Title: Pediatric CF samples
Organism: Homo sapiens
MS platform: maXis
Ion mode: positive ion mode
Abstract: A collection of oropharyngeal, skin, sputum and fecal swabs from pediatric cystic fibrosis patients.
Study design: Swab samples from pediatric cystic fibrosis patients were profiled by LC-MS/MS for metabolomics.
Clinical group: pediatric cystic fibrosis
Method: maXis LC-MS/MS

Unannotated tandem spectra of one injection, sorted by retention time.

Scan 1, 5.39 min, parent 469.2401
m/z	интенсивность
261.110	100
234.081	18
277.077	18
233.075	18
129.050	17
248.102	13
121.100	13
135.090	12
189.043	11
364.160	10
235.119	10
288.949	10
107.098	10
139.072	10
149.053	9
239.078	9
141.002	9
149.134	9

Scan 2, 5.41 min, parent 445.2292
m/z	интенсивность
149.059	100
105.033	35
149.024	32
233.078	11
163.076	8
193.052	7
167.034	5
105.060	5
193.153	4
113.068	4
264.955	4
381.084	4
111.073	4
205.118	4
234.140	4
396.255	4
185.138	4
97.097	4

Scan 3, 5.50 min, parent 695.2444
m/z	интенсивность
365.135	100
353.097	81
354.102	21
366.138	20
337.105	9
367.138	4
243.101	2
355.275	2
338.112	2
379.207	2

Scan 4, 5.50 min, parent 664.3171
m/z	интенсивность
353.098	100
337.103	52
354.102	13
338.107	7
149.056	4
165.053	2
227.145	2

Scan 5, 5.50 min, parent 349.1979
m/z	интенсивность
121.029	100
165.053	64
149.059	45
105.034	32
166.057	11
122.030	7
150.063	6
349.196	4
121.056	4
215.022	3
77.043	3
93.037	3
325.176	3
225.058	3
216.050	3
105.072	3
179.003	3
203.054	2

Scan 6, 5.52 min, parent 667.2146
m/z	интенсивность
353.098	100
337.103	53
354.101	22
338.106	8
609.252	6
227.142	5
549.228	4

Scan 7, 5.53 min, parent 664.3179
m/z	интенсивность
353.099	100
337.103	50
354.102	12
338.107	7
227.140	6
149.059	4
169.101	2

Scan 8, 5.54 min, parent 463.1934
m/z	интенсивность
463.192	100
233.076	15
279.080	9
365.165	6
97.110	6
283.168	6
151.076	6
107.088	6
169.096	5
200.049	5
197.145	5
369.004	5
277.016	5
349.206	5
397.002	5
161.094	5
367.034	5
230.059	5

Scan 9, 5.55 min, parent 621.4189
m/z	интенсивность
621.417	100
337.105	21
353.099	9
365.132	7
307.187	7
366.138	5
291.153	4
287.150	4
196.128	3
129.069	3
229.192	3
619.378	3
543.062	3
513.177	3
241.182	3
421.214	3
433.253	3
369.086	3

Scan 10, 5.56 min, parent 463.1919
m/z	интенсивность
463.190	100
233.077	14
347.105	14
215.020	10
149.059	8
189.106	8
147.083	7
461.213	7
348.116	6
199.159	5
305.221	5
408.166	5
164.916	5
271.106	5
349.217	5
191.019	4
97.106	4
123.118	4

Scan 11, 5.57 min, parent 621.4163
m/z	интенсивность
621.414	100
337.106	31
261.102	13
365.128	13
619.378	11
277.177	10
387.210	10
307.183	10
344.380	9
399.257	9
149.060	8
165.096	8
235.179	8
209.162	7
564.196	7
263.087	7
319.153	7
371.058	7

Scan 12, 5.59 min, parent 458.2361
m/z	интенсивность
149.059	100
133.099	20
399.078	18
105.035	15
337.105	12
303.201	12
413.220	11
231.013	10
193.133	10
441.216	9
173.074	9
305.213	9
400.084	9
317.016	9
243.096	9
359.199	9
144.070	8
223.128	8
